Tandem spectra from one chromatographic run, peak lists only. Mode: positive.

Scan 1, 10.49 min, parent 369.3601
Strong: [81.069	93.069	95.085	105.069	107.085	109.101	119.085	121.100	133.101	135.116	147.116	149.132	161.132	175.148]

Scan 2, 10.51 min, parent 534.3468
Strong: [162.906	251.046	282.279	307.109	355.071	363.173	364.176	419.236]
Medium: [109.100	123.041	146.911	420.237	475.294	531.402]

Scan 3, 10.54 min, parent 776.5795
Strong: [184.073]
Medium: [385.275	392.285]
Weak: [101.062	124.998	386.275	597.486	774.598]

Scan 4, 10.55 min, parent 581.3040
Strong: [266.283	452.363	453.364]
Medium: [81.069	186.065	267.287	312.328	560.579	578.576]
Weak: [179.105	284.297	313.331	579.292	581.296]

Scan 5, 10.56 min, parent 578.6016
Strong: [266.284	312.326	452.362]
Medium: [69.072	123.042	193.083	267.290	284.304	285.295	307.140	313.332	453.366	560.576	561.579]

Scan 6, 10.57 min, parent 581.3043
Strong: [266.284	267.284	312.324	452.364	453.365	560.576]
Medium: [268.293	284.292	561.583]
Weak: [137.059	209.050	239.108	361.132	578.583]

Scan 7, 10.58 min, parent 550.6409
Strong: [105.069	121.061	121.099	123.040	157.100	159.118	161.133	163.074	173.135	221.131	267.112	268.305	491.262	547.338]

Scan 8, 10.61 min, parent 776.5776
Strong: [184.073]
Medium: [146.982	385.275	597.491]
Weak: [86.099	123.043	164.010	184.047	211.095	355.085	386.278	722.471	731.495]

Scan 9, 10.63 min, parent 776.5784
Strong: [184.073]
Medium: [385.272	392.289]
Weak: [121.099	146.980	371.096	386.285	489.428	594.587	597.482	657.612	731.511	773.576	774.611]

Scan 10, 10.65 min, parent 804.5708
Strong: [184.072]
Medium: [146.981	185.075	621.483	622.490	745.477	749.509]
Weak: [625.522]

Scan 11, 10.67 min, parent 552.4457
Strong: [119.084	123.118	157.101	159.116	171.117	199.147	209.132	550.633]
Medium: [121.100	133.099	169.101	173.130	185.132	460.369]

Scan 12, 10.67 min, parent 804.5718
Strong: [184.072]
Medium: [146.981	621.484	625.518	745.477	746.484	749.508]
Weak: [86.097	185.073]

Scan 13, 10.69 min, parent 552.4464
Strong: [550.629]
Medium: [107.081	119.085	121.099	123.041	123.118	133.100	145.100	157.099	159.116	197.078	293.136	323.149	460.363]

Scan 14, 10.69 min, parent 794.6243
Strong: [184.072]
Medium: [164.006	185.079	791.555]
Weak: [123.043	184.892	287.178	593.376	653.545	654.551	731.482	790.606	791.394	792.548]

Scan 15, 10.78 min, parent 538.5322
Strong: [264.268	265.271	282.280]
Medium: [123.041	236.236	252.268]
Weak: [81.068	82.063	193.084	209.076	253.270	256.257	284.293]

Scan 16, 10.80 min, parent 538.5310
Strong: [264.268	265.271	282.279]
Medium: [123.040	195.098	235.123	236.236	237.110	251.120	252.268	283.279	293.131	353.156]
Weak: [207.100]

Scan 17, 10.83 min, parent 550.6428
Strong: [123.041	135.116	205.115	207.102	253.104	291.158	307.169	315.183	547.356	548.213]

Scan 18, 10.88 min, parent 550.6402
Strong: [123.043	181.094	193.081	209.075	211.091	221.113	223.087	223.127	233.119	241.049	279.204	325.159	351.171]

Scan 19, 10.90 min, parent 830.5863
Strong: [146.981	184.073	647.501	648.500	649.509	771.491	772.507	773.512	774.500]
Medium: [109.099	475.267	645.474	650.522	773.455]

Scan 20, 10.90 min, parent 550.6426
Strong: [123.043	181.082	203.103	210.088	223.087	237.112	239.125	253.100	261.147	347.199	363.181	548.257	548.380]

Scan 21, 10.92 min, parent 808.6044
Strong: [184.073]
Medium: [146.981	185.076	621.486	625.518	749.511]
Weak: [86.097	622.488	626.517	745.471	746.481	750.513	804.552	805.556]

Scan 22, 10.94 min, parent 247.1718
Strong: [124.086]
Medium: [66.035	83.061	107.059	125.089	148.087]
Weak: [146.981	165.112]

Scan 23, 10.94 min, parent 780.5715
Strong: [184.073	721.475]
Medium: [146.980	575.500	597.487	598.487	639.497	722.486]
Weak: [86.097	185.074	465.240	576.506]

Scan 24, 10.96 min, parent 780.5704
Strong: [146.981	184.073]
Medium: [185.076	575.500	597.485	598.490	721.481	722.486	778.613]
Weak: [576.506	599.499]

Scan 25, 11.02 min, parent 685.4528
Strong: [123.042	132.985	184.073	216.922	251.127	295.148	317.100	319.227	366.208	683.626]

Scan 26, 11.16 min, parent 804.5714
Strong: [184.073	621.484	745.480]
Medium: [86.096	146.981	622.494	623.500	625.518	626.524	746.475	749.519	750.508]
Weak: [395.198	747.492]

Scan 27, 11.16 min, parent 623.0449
Strong: [415.974	477.989	540.006	558.013]
Medium: [123.041	251.121	252.926	354.940	393.969	394.981	414.961	475.999	541.015	621.338]

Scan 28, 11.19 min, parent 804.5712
Strong: [184.073	621.488	749.508]
Medium: [146.981	599.513	623.484	625.513	743.513	745.477	746.478]
Weak: [197.078	622.482	627.520	744.513]

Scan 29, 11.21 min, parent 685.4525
Strong: [80.947	123.041	181.086	184.072	193.086	251.118	307.152	497.271	589.005	628.445	683.361	683.590]

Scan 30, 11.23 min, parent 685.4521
Strong: [685.436]

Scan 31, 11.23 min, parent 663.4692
Strong: [439.203	495.264	496.270	551.329	552.334	607.392]
Medium: [304.987	309.133	319.183	383.139	440.207	497.272	553.353	608.393]

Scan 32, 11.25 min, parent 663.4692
Strong: [439.202	495.266	496.269	551.326	552.331	607.391]
Medium: [440.206	497.275	608.393]
Weak: [553.335	609.403]

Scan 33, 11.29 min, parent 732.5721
Strong: [184.072	687.445	688.445]
Medium: [69.046	86.094	349.131	686.463	689.448	729.375]
Weak: [80.948	234.997	369.198	691.028]

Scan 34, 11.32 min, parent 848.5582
Strong: [721.474	780.552	781.555]
Medium: [146.983	184.073	226.952	597.484	598.484	722.482	723.493	782.556	846.691]
Weak: [137.058	297.017]

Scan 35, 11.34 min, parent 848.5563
Strong: [146.979	597.481	721.476	780.553	781.555]
Medium: [86.096	137.054	226.952	295.285	598.491	722.486	723.492	782.555]
Weak: [395.216]

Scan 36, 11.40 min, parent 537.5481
Strong: [282.279]
Medium: [123.041	181.081	237.111	281.293	283.284	284.294	293.138	299.303	300.307]
Weak: [221.113	223.091	367.144	381.207]

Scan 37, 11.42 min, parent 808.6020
Strong: [184.073]
Medium: [146.981	185.076	603.537	621.485	625.516	749.508	804.542]
Weak: [622.502	746.483	750.521	751.523]

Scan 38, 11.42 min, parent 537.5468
Strong: [282.279]
Medium: [281.298	283.282	299.306]
Weak: [181.085	209.079	223.093	237.111	263.124	295.116	535.298]

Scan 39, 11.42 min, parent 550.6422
Strong: [123.041	137.055	158.964	179.103	191.066	193.079	217.050	274.172	293.133	305.133	323.144	547.355]

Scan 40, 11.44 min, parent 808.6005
Strong: [184.072]
Medium: [146.983	621.489	625.518	626.521	749.510	750.515]
Weak: [86.096	185.075	622.492	641.507	745.478	746.482	805.562]

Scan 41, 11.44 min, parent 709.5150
Strong: [641.511	642.513]
Medium: [90.976	177.090	184.071	197.077	337.158	351.176	423.196	527.210	643.521	652.478	707.393	707.483]

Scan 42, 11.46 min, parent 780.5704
Strong: [146.982	184.073	575.506	597.486	598.490	721.479	722.480]
Medium: [86.096	465.242	576.501	599.493	641.512	723.486	724.487]

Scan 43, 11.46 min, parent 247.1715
Strong: [124.086	148.085]
Medium: [83.060	107.059	125.089]
Weak: [135.968	149.091]

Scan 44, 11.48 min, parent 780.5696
Strong: [146.981	184.073	575.505	576.505	597.486	598.488	721.476	722.480]
Medium: [86.096	465.232	599.492	723.481	724.490]
Weak: [123.117]

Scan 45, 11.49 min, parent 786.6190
Strong: [184.073]
Medium: [185.074	782.558	783.560]
Weak: [146.981	437.214	599.493	607.395	723.494]

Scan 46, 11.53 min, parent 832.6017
Strong: [86.095	146.981	184.072	647.492	649.520	650.518	771.493	772.498	773.510	774.509	830.573]
Medium: [627.539	649.463	775.533]

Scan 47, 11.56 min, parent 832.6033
Strong: [146.983	184.073	647.507	649.518	650.522	771.491	773.509	774.520	830.568]
Medium: [772.508	775.517	780.547	829.471	829.564]

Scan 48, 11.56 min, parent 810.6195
Strong: [184.073]
Medium: [146.982	625.515	626.523	749.502	750.499	808.581]
Weak: [185.075	603.530	623.493	641.512	780.557]

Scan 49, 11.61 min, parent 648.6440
Strong: [264.268]
Medium: [252.265	265.269	282.279	630.629]
Weak: [140.974	331.132	631.615	645.460	645.498]

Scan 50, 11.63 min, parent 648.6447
Strong: [264.267]
Medium: [123.041	252.268	265.270	282.278]
Weak: [181.087	193.082	226.950	323.143	381.174	630.607	645.506	645.609	646.513]

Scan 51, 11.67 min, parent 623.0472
Strong: [264.268	604.603	605.595]
Medium: [209.079	236.236	250.249	252.267	282.276	387.056	586.594	620.351	621.343	621.397	621.523]

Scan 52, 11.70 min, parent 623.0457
Strong: [264.267	604.603	605.603]
Medium: [158.961	236.229	252.267	265.266	282.279	379.210	433.221	539.991	620.263	621.356	621.412]

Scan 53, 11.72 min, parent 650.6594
Strong: [264.268	265.272]
Medium: [252.268	282.276]
Weak: [191.109	226.947	239.094	295.149	519.254	632.630	647.434	648.454]

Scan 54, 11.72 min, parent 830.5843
Strong: [649.514	650.522	773.507	774.506]
Medium: [86.097	146.982	184.072	197.082	337.162	349.157	647.502	648.521	771.492	775.528]

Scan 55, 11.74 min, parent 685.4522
Strong: [107.966	197.073	237.111	243.093	281.132	295.154	325.159]

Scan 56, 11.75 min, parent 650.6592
Strong: [264.267	265.270]
Medium: [252.270	262.253	282.279	633.630]
Weak: [137.054	205.043	323.151	351.177	368.390	613.524	647.448	648.430]

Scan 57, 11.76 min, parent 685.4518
Strong: [123.042	184.077	196.071	253.099	323.146	377.191	472.276	683.362	683.634]

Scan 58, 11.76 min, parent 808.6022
Strong: [184.072	806.646]
Medium: [146.982	185.072	264.270	622.483	625.516	626.524	745.486	749.516	750.503	804.557	805.558]
Weak: [806.586]

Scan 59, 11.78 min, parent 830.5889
Strong: [146.981	647.503	649.521	650.528	772.490	773.507	774.513]
Medium: [123.042	158.962	226.952	651.537	764.542	771.483	827.330]

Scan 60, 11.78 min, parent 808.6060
Strong: [184.072	806.645]
Medium: [146.981	185.074	621.483	625.517	672.629	673.630	745.477	749.515	750.521]
Weak: [264.269	603.535	622.478]

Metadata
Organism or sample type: Homo sapiens
Mass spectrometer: maXis
Clinical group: inflammatory bowel disease
Material: blood serum
Project: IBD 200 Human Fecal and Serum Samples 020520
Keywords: human, fecal, IBD
Accession: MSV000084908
